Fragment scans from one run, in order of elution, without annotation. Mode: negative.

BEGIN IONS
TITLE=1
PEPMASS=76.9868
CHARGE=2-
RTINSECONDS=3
59.9840 999
76.9868 53
END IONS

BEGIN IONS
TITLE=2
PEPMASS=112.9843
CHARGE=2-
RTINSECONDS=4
68.9945 999
112.9845 69
END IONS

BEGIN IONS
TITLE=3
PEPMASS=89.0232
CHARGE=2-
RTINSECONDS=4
89.0232 999
59.0127 287
54.1533 53
78.2952 46
102.4995 42
54.1388 39
81.4765 39
END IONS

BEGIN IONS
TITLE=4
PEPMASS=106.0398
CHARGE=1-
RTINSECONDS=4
106.0398 999
65.0133 155
64.0180 140
64.6840 37
94.6134 32
END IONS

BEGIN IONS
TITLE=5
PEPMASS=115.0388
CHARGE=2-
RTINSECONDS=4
71.0490 999
115.0387 384
97.0284 161
59.3440 114
73.0393 107
98.4074 100
88.3852 89
55.3068 86
59.0129 81
69.8364 77
65.7582 69
58.5240 68
END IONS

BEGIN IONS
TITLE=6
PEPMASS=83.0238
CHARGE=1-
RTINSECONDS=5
83.0238 999
51.3073 39
62.6777 34
END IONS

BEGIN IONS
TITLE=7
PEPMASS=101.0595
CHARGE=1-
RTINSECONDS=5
101.0596 999
57.0082 81
END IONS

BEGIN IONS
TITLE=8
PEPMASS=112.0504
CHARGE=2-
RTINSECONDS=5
112.0504 999
110.0347 9
69.0080 9
90.1255 8
105.5513 7
78.2938 7
73.9826 7
65.8746 7
END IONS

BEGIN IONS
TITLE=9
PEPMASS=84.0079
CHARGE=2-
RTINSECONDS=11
101.7341 999
100.5642 906
85.5538 833
78.2934 816
101.7261 715
96.8268 670
END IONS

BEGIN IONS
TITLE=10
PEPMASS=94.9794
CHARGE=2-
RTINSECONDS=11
76.9689 999
94.9795 286
END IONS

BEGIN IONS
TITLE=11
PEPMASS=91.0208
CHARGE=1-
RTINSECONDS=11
74.9895 999
59.9660 153
91.0209 125
59.0126 82
75.9611 73
50.0024 35
END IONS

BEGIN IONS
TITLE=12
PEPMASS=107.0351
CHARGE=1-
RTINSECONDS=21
65.0133 999
107.0353 709
66.0085 76
END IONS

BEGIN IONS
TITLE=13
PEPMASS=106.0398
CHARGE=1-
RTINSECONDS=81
106.0399 999
65.0133 186
64.0180 165
END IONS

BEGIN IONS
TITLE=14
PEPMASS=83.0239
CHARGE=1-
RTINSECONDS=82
83.0239 999
69.8352 59
71.3136 53
53.0814 50
END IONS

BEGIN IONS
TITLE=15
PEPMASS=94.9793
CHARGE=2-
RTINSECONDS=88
76.9688 999
94.9794 271
END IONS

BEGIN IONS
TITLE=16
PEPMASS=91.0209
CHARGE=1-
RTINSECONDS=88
74.9895 999
59.9661 164
91.0211 87
50.0025 78
75.9610 43
END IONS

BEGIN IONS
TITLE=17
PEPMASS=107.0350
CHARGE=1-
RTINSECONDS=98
65.0133 999
107.0352 833
66.0085 81
END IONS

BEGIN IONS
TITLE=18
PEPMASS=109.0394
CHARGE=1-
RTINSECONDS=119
67.0289 999
109.0396 360
50.0025 103
82.0285 96
58.0285 84
68.0127 81
END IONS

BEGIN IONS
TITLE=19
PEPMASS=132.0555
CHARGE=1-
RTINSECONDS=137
91.0288 999
132.0555 787
67.0288 782
105.0449 238
81.0449 233
91.0343 200
119.9937 165
END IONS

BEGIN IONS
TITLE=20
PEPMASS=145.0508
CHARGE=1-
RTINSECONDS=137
118.0404 999
145.0520 405
133.8884 310
54.9045 277
119.9089 277
END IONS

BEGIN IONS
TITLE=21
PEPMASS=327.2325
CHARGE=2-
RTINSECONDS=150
327.2338 999
283.2431 600
213.0655 275
185.0065 256
229.1963 106
325.2945 106
119.0497 87
59.0128 84
184.0143 83
183.0122 50
81.9519 33
283.2787 31
93.0703 25
191.1802 25
END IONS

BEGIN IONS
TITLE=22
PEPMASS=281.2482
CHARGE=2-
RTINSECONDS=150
281.2482 999
213.8193 53
213.8459 31
303.4474 10
98.5749 9
55.2953 9
188.0040 8
53.7588 8
61.8344 8
END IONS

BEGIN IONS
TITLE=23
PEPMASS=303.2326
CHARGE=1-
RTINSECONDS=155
303.2331 999
259.2431 101
205.1950 31
59.0126 28
101.9337 11
157.1279 10
60.9523 10
END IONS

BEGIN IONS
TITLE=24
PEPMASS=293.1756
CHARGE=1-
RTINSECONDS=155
236.1051 999
221.1542 767
293.1755 368
220.1465 270
205.1225 153
148.0518 119
71.0127 70
193.1592 65
177.0909 63
249.1850 36
END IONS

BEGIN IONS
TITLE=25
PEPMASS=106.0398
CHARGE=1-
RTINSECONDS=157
106.0399 999
65.0133 179
64.0180 135
END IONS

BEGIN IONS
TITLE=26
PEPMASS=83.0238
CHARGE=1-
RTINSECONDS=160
83.0240 999
END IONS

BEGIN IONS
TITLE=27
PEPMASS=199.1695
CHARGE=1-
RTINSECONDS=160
199.1697 999
91.1390 13
70.7298 13
76.9307 13
85.5742 12
95.6785 11
79.6242 11
71.0633 11
END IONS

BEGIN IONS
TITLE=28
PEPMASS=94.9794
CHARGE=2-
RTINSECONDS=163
76.9688 999
94.9794 261
END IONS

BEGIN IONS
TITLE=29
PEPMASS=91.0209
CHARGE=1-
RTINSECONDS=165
74.9896 999
59.9660 160
91.0215 118
50.0025 107
75.9611 46
END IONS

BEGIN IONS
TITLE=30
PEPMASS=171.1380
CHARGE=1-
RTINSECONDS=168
171.1382 999
65.0132 17
144.0552 15
71.0918 12
55.8933 11
END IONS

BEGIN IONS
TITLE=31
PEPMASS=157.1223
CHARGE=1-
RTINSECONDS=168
157.1223 999
130.0402 28
65.0131 26
88.3864 19
92.6573 19
131.7572 18
100.5646 18
82.6365 17
70.3467 17
61.8323 17
89.5058 16
56.7059 15
END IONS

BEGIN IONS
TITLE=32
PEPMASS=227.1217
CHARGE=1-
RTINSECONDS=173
227.1220 999
86.0600 448
215.0975 140
121.0285 39
93.0334 37
57.9746 29
186.9917 20
136.9641 19
108.0987 18
END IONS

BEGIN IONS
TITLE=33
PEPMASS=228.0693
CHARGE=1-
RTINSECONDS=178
228.0696 999
79.9562 376
106.9795 42
215.0630 25
80.9639 20
120.0804 15
END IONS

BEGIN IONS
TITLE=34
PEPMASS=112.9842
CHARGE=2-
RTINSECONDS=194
68.9945 999
112.9844 33
END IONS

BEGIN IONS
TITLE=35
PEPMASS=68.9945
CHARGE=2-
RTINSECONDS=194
68.9945 999
END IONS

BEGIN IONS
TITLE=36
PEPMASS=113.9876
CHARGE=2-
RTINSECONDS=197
68.9945 999
69.9979 953
113.9878 69
END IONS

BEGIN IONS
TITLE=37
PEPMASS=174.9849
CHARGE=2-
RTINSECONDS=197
112.9844 999
68.9944 793
75.2231 114
65.0135 108
157.1301 101
123.1073 95
95.9703 91
106.0406 89
92.3875 88
172.0421 84
END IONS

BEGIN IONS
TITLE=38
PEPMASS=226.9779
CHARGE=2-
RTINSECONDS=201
112.9845 999
68.9945 668
217.2674 39
END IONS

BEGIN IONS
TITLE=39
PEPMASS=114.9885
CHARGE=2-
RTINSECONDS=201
68.9945 999
114.9892 37
END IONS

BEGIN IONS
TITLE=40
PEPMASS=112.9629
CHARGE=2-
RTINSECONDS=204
68.9945 999
END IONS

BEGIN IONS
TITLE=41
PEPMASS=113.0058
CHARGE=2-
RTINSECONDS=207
68.9945 999
END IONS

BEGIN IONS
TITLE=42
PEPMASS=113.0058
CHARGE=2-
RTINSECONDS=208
68.9945 999
END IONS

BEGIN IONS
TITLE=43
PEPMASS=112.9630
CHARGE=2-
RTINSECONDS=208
68.9945 999
END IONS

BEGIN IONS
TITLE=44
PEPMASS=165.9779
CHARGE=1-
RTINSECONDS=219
165.9781 999
134.0059 217
79.9562 152
57.9744 145
102.0338 15
80.9638 12
END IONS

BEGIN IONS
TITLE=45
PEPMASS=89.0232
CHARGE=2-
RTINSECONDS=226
62.6793 999
89.0234 996
105.8685 916
50.5143 860
54.0995 850
107.7465 808
END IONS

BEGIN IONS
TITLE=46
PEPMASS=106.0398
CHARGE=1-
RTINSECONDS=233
106.0399 999
65.0133 164
64.0181 135
END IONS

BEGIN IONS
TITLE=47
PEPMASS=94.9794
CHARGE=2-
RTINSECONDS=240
76.9688 999
94.9794 265
END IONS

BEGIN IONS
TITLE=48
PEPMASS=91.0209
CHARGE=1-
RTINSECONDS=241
74.9896 999
59.9661 121
91.0209 102
75.9611 81
50.0024 61
END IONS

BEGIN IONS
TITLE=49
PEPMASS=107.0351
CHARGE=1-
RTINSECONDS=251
65.0133 999
107.0352 795
66.0085 103
END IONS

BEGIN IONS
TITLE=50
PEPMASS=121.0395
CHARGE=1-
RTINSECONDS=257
121.0400 999
88.3857 953
91.8446 884
56.6834 819
76.4240 813
END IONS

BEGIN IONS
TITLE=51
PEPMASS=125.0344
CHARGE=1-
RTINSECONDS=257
125.0346 999
88.3879 195
111.4883 184
56.5860 156
55.6595 147
94.7155 136
72.9011 135
81.1491 134
END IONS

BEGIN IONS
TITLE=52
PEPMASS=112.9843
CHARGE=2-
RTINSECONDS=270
68.9945 999
END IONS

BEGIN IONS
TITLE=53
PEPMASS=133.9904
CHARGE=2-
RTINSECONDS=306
80.9640 999
133.9906 165
79.9562 65
END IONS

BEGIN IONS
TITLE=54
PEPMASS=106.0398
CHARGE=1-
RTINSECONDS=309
106.0399 999
64.0181 154
65.0132 141
88.3880 16
94.7414 16
74.6120 16
62.6780 15
87.7663 14
END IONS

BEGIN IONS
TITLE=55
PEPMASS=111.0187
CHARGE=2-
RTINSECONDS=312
111.0188 999
115.8561 169
88.3876 151
79.0815 132
115.4432 132
120.1927 122
74.5241 113
74.6367 109
END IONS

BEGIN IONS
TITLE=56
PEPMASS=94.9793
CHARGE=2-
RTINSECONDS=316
76.9688 999
94.9794 263
END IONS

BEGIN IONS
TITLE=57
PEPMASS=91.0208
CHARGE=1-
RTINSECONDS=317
74.9895 999
59.9660 161
91.0207 90
75.9609 40
50.0025 38
END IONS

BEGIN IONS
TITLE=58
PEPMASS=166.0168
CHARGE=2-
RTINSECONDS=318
166.0169 999
79.9561 641
80.9637 26
END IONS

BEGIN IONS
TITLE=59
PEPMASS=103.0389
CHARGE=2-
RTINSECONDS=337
57.0333 999
103.0389 761
94.1542 72
116.4377 69
115.3822 68
END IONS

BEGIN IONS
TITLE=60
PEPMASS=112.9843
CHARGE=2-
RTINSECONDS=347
68.9945 999
112.9850 35
END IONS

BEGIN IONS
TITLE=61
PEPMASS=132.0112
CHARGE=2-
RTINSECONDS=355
91.0291 999
67.0290 818
105.0449 381
81.0444 374
115.4458 286
62.7115 248
51.8340 247
100.5666 235
121.2360 231
END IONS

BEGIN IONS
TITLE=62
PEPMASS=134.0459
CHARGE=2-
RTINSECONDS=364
134.0461 999
107.0351 236
92.0244 81
65.0133 26
88.3877 16
140.1464 14
123.4577 14
92.0302 14
54.9550 14
56.3867 13
103.2204 13
106.5696 13
END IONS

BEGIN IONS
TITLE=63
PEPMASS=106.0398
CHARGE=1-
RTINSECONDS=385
106.0398 999
65.0132 234
64.0181 210
55.9592 24
92.9304 24
END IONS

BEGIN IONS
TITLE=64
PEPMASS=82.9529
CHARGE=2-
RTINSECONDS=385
82.9529 999
66.9581 95
50.8690 10
78.8852 10
57.4319 10
56.4286 9
56.9390 9
END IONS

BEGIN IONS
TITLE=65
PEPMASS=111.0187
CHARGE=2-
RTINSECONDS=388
111.0188 999
50.2175 34
67.7993 34
99.6828 33
129.4193 31
50.2517 30
56.2022 30
50.7924 29
50.8020 29
END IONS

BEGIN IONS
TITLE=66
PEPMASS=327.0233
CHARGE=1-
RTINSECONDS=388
82.9529 999
212.1143 243
265.0438 34
END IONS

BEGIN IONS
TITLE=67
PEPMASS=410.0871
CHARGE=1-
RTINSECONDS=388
166.0170 999
79.9562 267
212.1159 137
212.0901 67
106.9796 40
END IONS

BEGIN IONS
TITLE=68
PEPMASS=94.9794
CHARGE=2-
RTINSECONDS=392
76.9688 999
94.9794 297
END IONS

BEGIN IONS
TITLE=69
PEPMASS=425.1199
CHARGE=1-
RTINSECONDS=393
181.0498 999
211.9685 159
163.0389 75
135.0438 70
119.0492 42
72.9918 41
134.0366 38
425.1211 35
END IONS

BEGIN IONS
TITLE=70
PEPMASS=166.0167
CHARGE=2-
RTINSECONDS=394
166.0169 999
79.9561 517
106.9796 96
80.9639 48
124.0063 47
102.0549 21
100.0392 17
END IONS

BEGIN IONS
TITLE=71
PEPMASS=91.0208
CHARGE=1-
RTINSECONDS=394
74.9895 999
59.9661 150
91.0208 96
75.9610 50
END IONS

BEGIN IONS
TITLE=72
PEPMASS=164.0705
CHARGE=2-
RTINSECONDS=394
147.0441 999
164.0706 635
72.0079 267
69.8372 30
END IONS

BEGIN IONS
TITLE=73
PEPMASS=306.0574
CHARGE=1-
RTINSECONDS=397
61.9871 999
213.3927 121
213.4182 55
END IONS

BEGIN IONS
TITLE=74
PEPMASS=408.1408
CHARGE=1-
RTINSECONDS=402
243.0620 999
164.0706 474
200.0557 111
110.0236 87
216.1658 69
147.0440 65
164.0348 49
111.0190 43
82.0288 39
152.0344 31
END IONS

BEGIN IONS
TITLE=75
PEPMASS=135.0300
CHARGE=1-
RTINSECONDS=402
92.0242 999
135.0302 829
65.0132 177
66.0084 32
END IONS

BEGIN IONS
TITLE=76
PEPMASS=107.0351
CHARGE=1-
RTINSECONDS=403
65.0133 999
107.0353 825
66.0083 67
96.2868 64
60.8771 46
94.1737 43
56.5663 43
89.7263 42
104.5332 40
75.5503 39
50.8442 39
50.7873 37
END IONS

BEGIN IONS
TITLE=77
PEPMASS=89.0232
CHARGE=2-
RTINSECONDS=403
89.0232 999
85.8895 79
72.8811 63
END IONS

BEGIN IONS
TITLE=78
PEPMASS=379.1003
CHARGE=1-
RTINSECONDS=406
135.0301 999
92.0242 242
243.0622 57
65.0133 42
END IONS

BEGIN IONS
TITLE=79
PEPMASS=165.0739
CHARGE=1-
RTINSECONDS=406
148.0475 999
165.0741 659
72.0080 217
73.0111 61
147.0447 42
END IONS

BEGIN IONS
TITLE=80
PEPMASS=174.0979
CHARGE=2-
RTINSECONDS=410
156.0744 999
174.0981 821
75.0117 277
END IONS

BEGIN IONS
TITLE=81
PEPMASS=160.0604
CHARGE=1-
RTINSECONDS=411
74.0235 999
116.0342 381
98.0236 230
70.0285 160
160.0611 123
72.0445 54
END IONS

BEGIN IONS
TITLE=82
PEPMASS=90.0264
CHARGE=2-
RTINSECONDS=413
90.0265 999
69.8344 69
51.2915 59
70.0746 58
95.4435 57
58.8707 57
92.2312 55
67.6198 52
END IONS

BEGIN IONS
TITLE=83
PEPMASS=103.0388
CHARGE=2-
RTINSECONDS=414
59.0126 999
54.5721 98
61.6455 94
53.7338 92
107.8196 85
END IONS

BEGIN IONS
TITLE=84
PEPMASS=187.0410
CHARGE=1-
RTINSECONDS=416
187.0412 999
115.0197 360
71.0127 14
END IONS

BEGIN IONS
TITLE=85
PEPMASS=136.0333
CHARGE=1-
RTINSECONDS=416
93.0275 999
136.0345 994
92.0242 346
93.0212 225
66.0165 148
65.0131 140
133.8881 35
END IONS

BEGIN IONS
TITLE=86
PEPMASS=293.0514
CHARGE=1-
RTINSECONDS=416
135.0301 999
92.0243 273
65.0132 35
293.0514 33
END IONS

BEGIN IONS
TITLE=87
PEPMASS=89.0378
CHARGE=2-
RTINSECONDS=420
71.0127 999
87.0076 628
96.9496 174
105.0791 167
67.1465 156
64.1589 155
END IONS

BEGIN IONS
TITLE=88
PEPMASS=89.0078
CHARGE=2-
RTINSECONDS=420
71.0126 999
87.0075 697
78.6002 220
END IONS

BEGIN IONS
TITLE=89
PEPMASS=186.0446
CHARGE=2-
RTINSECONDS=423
186.0449 999
114.0233 412
71.0126 20
121.0514 16
END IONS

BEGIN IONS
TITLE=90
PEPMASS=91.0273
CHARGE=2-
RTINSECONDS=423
74.9896 999
93.0001 509
91.0275 258
59.0125 230
59.9661 140
75.9608 40
100.5657 30
END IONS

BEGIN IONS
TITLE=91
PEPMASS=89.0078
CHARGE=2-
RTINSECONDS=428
71.0127 999
87.0075 640
69.8376 215
70.8658 188
57.7644 183
91.7513 160
END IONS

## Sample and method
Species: Mus musculus
MS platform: Thermo Q Exactive HF hybrid Orbitrap
Material: Retina
Strain: C57BL/6J
Extract: 80% methanol
Health: hyperglycemia-associated retinopathy (phase I ROP model)
Method: HILIC; SeQuant ZIC-pHILIC (150 x 2.1mm, 5um)
Time: postnatal day 10
Treatment: streptozotocin 50 mg/kg/day i.p. P1-P9
Data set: Postnatal hyperglycemia alters amino acid profile in retinas
